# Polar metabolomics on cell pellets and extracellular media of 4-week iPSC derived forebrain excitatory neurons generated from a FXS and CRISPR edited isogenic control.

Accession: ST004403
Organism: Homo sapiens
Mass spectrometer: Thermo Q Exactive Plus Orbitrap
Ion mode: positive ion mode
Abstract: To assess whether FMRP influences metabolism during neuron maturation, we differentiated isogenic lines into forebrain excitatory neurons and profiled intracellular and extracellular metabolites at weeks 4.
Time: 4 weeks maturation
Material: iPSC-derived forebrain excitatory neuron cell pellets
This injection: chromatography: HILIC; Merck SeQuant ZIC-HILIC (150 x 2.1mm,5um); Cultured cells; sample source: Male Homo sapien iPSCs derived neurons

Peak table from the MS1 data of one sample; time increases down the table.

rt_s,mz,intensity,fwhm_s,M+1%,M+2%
373,339.195,5.6e5,11,-,-
373,217.118,5.5e5,26,-,-
373,189.123,2.4e5,32,-,-
373,314.139,1.8e5,9,-,-
373,320.143,1.7e5,13,-,-
373,155.154,1.0e5,14,-,-
373,341.104,5.7e4,9,-,-
375,130.087,8.3e5,19,-,-
375,96.081,7.7e5,30,-,-
375,190.108,3.1e5,113,-,-
375,172.116,3.1e5,46,-,-
375,299.095,1.7e5,7,-,-
375,488.394,7.8e4,9,-,-
375,245.101,7.8e4,13,-,-
376,185.165,2.2e5,19,-,-
376,372.198,2.0e5,6,-,-
376,223.154,9.2e4,13,-,-
378,166.073,7.7e5,14,-,-
378,188.054,5.7e5,17,-,-
378,129.103,3.6e5,46,-,-
378,263.146,3.0e5,21,-,-
379,73.078,3.2e5,19,-,-
379,118.096,2.2e5,13,-,-
379,101.071,2.2e5,54,-,-
379,296.146,1.7e5,10,-,-
379,89.072,1.5e5,19,-,-
381,116.057,8.8e5,6,-,-
381,198.124,2.4e5,6,-,-
381,370.182,1.9e5,7,-,-
381,600.283,1.7e5,13,-,-
382,184.181,2.9e5,13,-,-
382,88.113,2.0e5,53,-,-
383,80.050,6.7e5,31,-,-
383,116.087,6.4e5,10,-,-
383,297.080,5.5e5,26,-,-
385,306.081,5.4e5,11,-,-
386,390.148,7.9e5,17,-,-
386,253.116,4.1e5,17,-,-
388,384.144,9.0e5,20,-,-
388,262.091,4.0e5,21,-,-
388,235.080,3.7e5,34,-,-
388,79.042,3.4e5,34,-,-
388,338.182,3.1e5,31,-,-
391,294.130,5.8e5,24,-,-
391,327.158,5.2e5,36,-,-
391,193.077,3.1e5,17,-,-
391,158.092,2.7e5,21,-,-
392,115.465,3.4e5,10,-,-
392,71.072,2.3e5,17,-,-
395,231.134,8.7e5,20,-,-
395,158.101,8.5e5,21,-,-
395,483.230,8.1e5,21,29,-
395,194.048,3.4e5,27,-,-
396,74.079,5.0e5,18,-,-
396,182.092,4.5e5,20,-,-
398,71.063,5.6e5,21,-,-
398,220.093,2.7e5,20,-,-
399,434.177,4.6e5,14,-,-
399,142.086,4.2e5,14,-,-
399,263.146,3.1e5,26,-,-
401,91.055,3.8e5,19,-,-
401,260.072,3.0e5,47,-,-
402,119.049,7.1e5,19,-,-
403,116.112,7.6e5,10,-,-
403,70.070,2.8e5,14,-,-
405,365.105,2.8e5,26,-,-
406,226.045,7.4e5,19,-,-
406,277.083,6.8e5,21,-,-
406,147.044,5.3e5,20,-,-
406,241.155,4.3e5,33,-,-
406,293.057,2.4e5,7,-,-
406,216.232,2.2e5,10,-,-
406,125.108,2.1e5,6,-,-
406,363.090,1.9e5,10,-,-
406,288.203,1.4e5,16,-,-
408,255.101,8.2e5,11,-,-
408,162.105,5.5e5,7,-,-
408,300.645,1.7e5,16,-,-
408,155.118,1.4e5,7,-,-
408,252.048,1.3e5,13,-,-
409,195.123,2.7e5,52,-,-
409,230.158,1.7e5,12,-,-
409,582.272,1.6e5,19,-,-
409,152.082,9.9e4,43,-,-
409,445.164,9.4e4,10,-,-
411,100.076,3.7e5,37,-,-
411,112.087,3.7e5,40,-,-
411,91.095,8.6e4,6,-,-
411,171.153,8.0e4,14,-,-
411,138.054,7.4e4,16,-,-
412,98.072,3.1e5,40,-,-
412,416.373,2.2e5,24,-,-
412,107.061,2.1e5,53,-,-
412,600.283,2.0e5,19,43,-
412,100.051,1.1e5,30,-,-
412,89.071,1.1e5,42,-,-
412,154.098,1.0e5,27,-,-
412,142.123,9.8e4,42,-,-
412,84.056,5.7e4,33,-,-
413,229.155,9.4e5,22,-,-
413,200.027,2.2e5,10,-,-
413,87.100,1.8e5,24,-,-
413,153.139,1.8e5,13,-,-
413,112.076,1.6e5,32,-,-
413,141.102,1.1e5,20,-,-
413,144.138,9.8e4,42,-,-
413,180.044,9.4e4,19,-,-
413,158.081,8.0e4,10,-,-
413,218.025,6.6e4,7,-,-
415,163.110,6.8e5,22,-,-
415,162.122,6.2e5,16,-,-
415,146.980,4.8e5,16,-,-
415,131.118,4.6e5,53,-,-
415,162.101,3.9e5,16,-,-
415,162.099,3.2e5,16,-,-
415,127.087,2.5e5,49,-,-
415,124.041,1.1e5,13,-,-
415,187.144,1.0e5,9,-,-
415,368.425,9.0e4,22,-,-
415,228.196,8.1e4,26,-,-
415,167.154,7.6e4,26,-,-
415,453.343,5.9e4,29,-,-
416,73.077,2.9e5,40,-,-
416,101.108,2.9e5,52,-,-
416,144.928,2.7e5,10,-,-
416,333.169,1.1e5,7,-,-
416,136.112,1.0e5,14,-,-
416,343.234,9.8e4,16,-,-
416,184.133,7.6e4,33,-,-
416,126.128,7.6e4,12,-,-
416,245.101,6.0e4,12,-,-
418,144.982,8.8e5,20,-,-
418,128.954,7.6e5,12,-,-
418,102.092,6.2e5,20,-,-
418,139.018,5.2e5,47,-,-
418,99.056,1.9e5,52,-,-
418,151.097,1.3e5,46,-,-
418,166.065,1.3e5,17,-,-
418,140.126,9.8e4,20,-,-
418,115.095,8.7e4,25,-,-
418,85.029,7.7e4,14,-,-
418,206.067,7.5e4,12,-,-
418,200.165,6.7e4,17,-,-
418,168.113,6.5e4,12,-,-
418,97.042,4.5e4,13,-,-
419,123.041,8.7e5,24,-,-
419,164.067,5.9e5,30,-,-
419,119.090,2.4e5,42,-,-
419,89.108,2.3e5,16,-,-
419,97.992,1.3e5,22,-,-
419,156.138,1.1e5,16,-,-
421,162.126,5.0e5,12,-,-
421,162.097,4.1e5,10,-,-
421,158.096,3.7e5,49,-,-
421,162.093,2.3e5,10,-,-
421,103.039,2.1e5,19,-,-
421,428.275,1.9e5,22,29,-
421,186.160,9.6e4,26,-,-
421,75.094,5.1e4,10,-,-
422,162.124,3.6e5,14,-,-
422,162.132,2.7e5,7,-,-
422,277.199,1.8e5,47,-,-
422,140.082,1.7e5,45,-,-
422,105.045,1.4e5,39,-,-
422,137.082,1.3e5,30,-,-
422,138.066,1.3e5,23,-,-
422,141.066,1.2e5,40,-,-
422,136.087,1.1e5,26,-,-
422,140.107,1.1e5,36,-,-
422,163.098,1.1e5,29,-,-
422,114.128,1.0e5,42,-,-
422,220.071,9.9e4,13,-,-
422,276.066,7.8e4,10,-,-
422,134.071,4.7e4,19,-,-
422,94.046,4.4e4,13,-,-
423,102.128,4.6e5,16,-,-
423,162.091,2.2e5,22,-,-
423,339.264,1.7e5,14,-,-
423,210.017,1.4e5,14,-,-
423,274.187,1.1e5,20,-,-
423,292.036,1.0e5,10,-,-
423,112.040,7.8e4,16,-,-
423,124.042,7.5e4,17,-,-
423,154.123,6.1e4,23,-,-
423,117.077,5.7e4,7,-,-
423,277.089,5.4e4,12,-,-
423,126.895,5.3e4,16,-,-
423,324.217,3.9e4,10,-,-
425,247.129,6.5e5,14,13,-
425,213.123,5.9e5,36,-,-
425,284.197,2.4e5,10,-,-
425,116.107,2.2e5,47,-,-
425,149.060,1.2e5,27,-,-
425,391.284,1.1e5,43,-,-
425,82.945,1.0e5,24,-,-
425,183.160,7.9e4,7,-,-
425,165.112,6.6e4,12,-,-
425,123.067,6.4e4,30,-,-
425,95.086,6.4e4,32,-,-
425,164.082,5.3e4,20,-,-
425,280.162,4.5e4,13,-,-
426,276.196,9.1e5,53,-,-
426,385.129,5.0e5,10,-,-
426,188.035,3.2e5,12,-,-
426,172.133,2.1e5,47,-,-
426,252.144,2.0e5,35,-,-
426,244.129,1.8e5,20,-,-
426,343.161,1.6e5,17,-,-
426,269.111,9.4e4,10,-,-
426,124.898,8.7e4,13,-,-
426,340.259,7.5e4,30,-,-
426,175.108,5.2e4,14,-,-
428,147.022,6.3e5,12,-,-
428,102.128,4.7e5,16,-,-
428,406.131,1.2e5,10,-,-
428,137.071,9.5e4,36,-,-
428,100.040,7.4e4,37,-,-
428,365.143,7.4e4,12,-,-
428,143.045,6.7e4,9,-,-
428,810.131,6.1e4,9,-,-
428,169.097,5.9e4,37,-,-
428,123.092,5.9e4,16,-,-
428,215.158,4.3e4,12,-,-
429,267.174,4.5e5,26,15,-
429,269.040,3.6e5,12,-,-
429,159.113,3.4e5,55,-,-
429,149.027,2.8e5,13,-,-
429,291.022,2.0e5,13,-,-
429,124.059,1.4e5,30,-,-
429,101.017,1.1e5,12,-,-
429,190.050,8.7e4,32,-,-
429,171.070,6.2e4,9,-,-
429,330.130,5.8e4,14,-,-
431,255.101,5.9e5,13,9,-
431,239.106,5.4e5,23,10,-
431,127.050,3.8e5,12,-,-
431,224.112,2.4e5,30,-,-
431,212.106,1.6e5,14,-,-
431,97.040,1.1e5,20,-,-
431,174.076,1.0e5,20,-,-
431,202.071,9.1e4,12,-,-
431,140.011,9.0e4,13,-,-
431,96.922,6.7e4,26,-,-
431,241.032,5.2e4,7,-,-
431,207.107,4.8e4,17,-,-
431,419.115,3.7e4,7,-,-
432,276.144,6.9e5,14,14,-
432,80.948,2.8e5,27,-,-
432,203.103,2.8e5,14,-,-
432,98.985,1.6e5,14,-,-
432,212.104,1.2e5,10,-,-
432,292.116,1.2e5,7,-,-
432,245.113,1.1e5,26,-,-
432,235.092,1.1e5,10,-,-
432,173.021,1.1e5,13,-,-
432,227.103,6.5e4,23,-,-
432,388.181,6.2e4,16,-,-
432,153.066,5.2e4,33,-,-
432,84.064,4.4e4,10,-,-
432,166.123,4.4e4,13,-,-
434,168.077,9.4e5,13,9,-
434,214.099,1.8e5,30,-,-
434,212.084,1.7e5,16,-,-
434,418.209,1.1e5,16,-,-
434,116.144,1.1e5,39,-,-
434,332.118,7.9e4,13,-,-
434,204.098,7.7e4,19,-,-
434,218.102,5.8e4,19,-,-
434,121.088,5.3e4,20,-,-
434,192.066,4.7e4,10,-,-
435,294.118,1.6e5,14,-,-
435,418.112,1.5e5,26,-,-
435,222.098,1.0e5,37,-,-
435,148.060,8.5e4,13,-,-
435,180.087,6.0e4,9,-,-
436,88.113,5.4e5,19,-,-
436,382.064,8.1e4,9,-,-
436,303.090,7.6e4,12,-,-
436,308.091,5.1e4,16,-,-
436,200.962,4.5e4,17,-,-
438,204.087,2.2e5,23,-,-
438,198.011,2.0e5,20,-,-
438,186.076,8.0e4,22,-,-
438,373.151,7.1e4,10,-,-
438,113.046,6.2e4,16,-,-
438,658.066,5.3e4,9,-,-
439,338.050,9.0e5,9,-,-
439,717.061,7.7e5,9,9,39
439,709.073,6.3e5,9,-,-
439,444.057,5.3e5,9,-,-
439,499.057,5.1e5,9,-,-
439,448.051,4.4e5,9,-,-
439,177.044,3.9e5,9,-,-
439,283.050,2.1e5,9,-,-
439,442.060,1.9e5,9,-,-
439,287.060,1.8e5,14,-,-
439,450.048,1.6e5,9,-,-
439,395.047,1.5e5,9,-,-
439,707.076,1.5e5,9,-,-
439,181.038,1.4e5,9,-,-
439,554.057,1.4e5,7,-,-
439,381.150,1.2e5,14,-,-
439,384.150,1.1e5,17,-,-
439,721.055,1.1e5,7,-,-
439,344.041,9.5e4,7,-,-
439,322.106,8.7e4,13,-,-
439,605.063,8.3e4,6,-,-
439,194.010,7.4e4,16,-,-
439,196.007,6.6e4,13,-,-
439,79.229,6.2e4,6,-,-
439,79.007,6.0e4,6,-,-
439,397.045,5.0e4,6,-,-
439,158.981,4.4e4,9,-,-
439,536.166,4.2e4,10,-,-
439,136.112,4.0e4,6,-,-
439,152.107,4.0e4,10,-,-
441,114.055,9.2e5,20,-,-
441,340.047,6.9e5,10,-,-
441,446.054,6.8e5,9,-,-
441,336.053,4.5e5,9,-,-
441,497.060,4.3e5,9,-,-
441,501.054,4.3e5,9,-,-
441,285.047,3.8e5,9,-,-
441,179.041,3.5e5,10,-,-
441,342.044,3.2e5,9,-,-
441,304.087,3.0e5,13,-,-
441,391.053,2.7e5,9,-,-
441,393.050,2.7e5,10,-,-
441,287.044,2.2e5,10,-,-
441,129.055,2.1e5,13,-,-
441,503.051,2.0e5,9,-,-
441,147.065,1.8e5,13,-,-
441,495.063,1.5e5,9,-,-
441,156.984,1.4e5,20,-,-
441,552.059,1.2e5,6,-,-
441,389.056,1.2e5,9,-,-
441,162.076,1.1e5,42,-,-
441,505.048,9.4e4,6,-,-
441,200.008,9.1e4,19,-,-
441,607.060,8.8e4,6,-,-
441,188.071,8.2e4,37,-,-
441,289.041,8.1e4,7,-,-
441,660.064,7.9e4,6,-,-
441,74.098,6.6e4,10,-,-
441,101.060,5.7e4,36,-,-
441,662.060,5.3e4,6,-,-
441,212.128,4.7e4,20,-,-
442,310.113,6.1e5,21,-,-
442,183.086,4.7e5,12,-,-
442,165.076,2.9e5,13,-,-
442,212.087,1.9e5,11,-,-
442,83.050,1.4e5,13,-,-
442,111.044,1.3e5,17,-,-
442,231.098,1.2e5,19,-,-
442,85.029,1.0e5,13,-,-
442,232.170,6.3e4,14,-,-
442,256.081,6.1e4,9,-,-
442,174.040,6.0e4,9,-,-
442,192.087,5.2e4,13,-,-
442,188.128,5.2e4,9,-,-
442,212.075,5.2e4,13,-,-
442,127.062,4.5e4,12,-,-
444,178.071,9.1e5,14,8,-
444,239.139,6.3e5,24,15,-
444,292.103,4.7e5,17,-,-
444,337.160,3.5e5,7,-,-
444,96.045,1.9e5,46,-,-
444,309.042,1.8e5,10,-,-
444,193.134,1.5e5,47,-,-
444,138.055,1.4e5,20,-,-
444,130.050,1.3e5,22,-,-
444,188.092,7.5e4,14,-,-
444,168.066,6.7e4,27,-,-
444,160.061,6.6e4,19,-,-
444,383.217,6.5e4,22,-,-
444,186.113,5.7e4,26,-,-
445,70.066,8.9e5,19,-,-
445,128.071,4.7e5,82,-,-
445,314.084,3.9e5,10,-,-
445,180.003,2.0e5,11,-,-
445,600.283,1.8e5,13,-,-
445,213.094,1.4e5,27,-,-
445,158.081,1.2e5,26,-,-
445,236.150,1.2e5,11,-,-
445,324.114,1.1e5,6,-,-
445,182.033,1.1e5,27,-,-
445,429.208,1.0e5,7,-,-
445,355.171,9.8e4,10,-,-
445,230.113,9.5e4,14,-,-
445,167.082,8.3e4,37,-,-
445,181.097,7.8e4,22,-,-
445,170.081,6.0e4,20,-,-
445,219.098,5.2e4,20,-,-
447,244.098,4.8e5,14,-,-
447,174.087,1.8e5,10,-,-
447,403.132,1.8e5,7,-,-
447,395.133,1.6e5,7,-,-
447,347.094,1.6e5,13,-,-
447,448.175,1.4e5,6,-,-
447,349.118,1.2e5,9,-,-
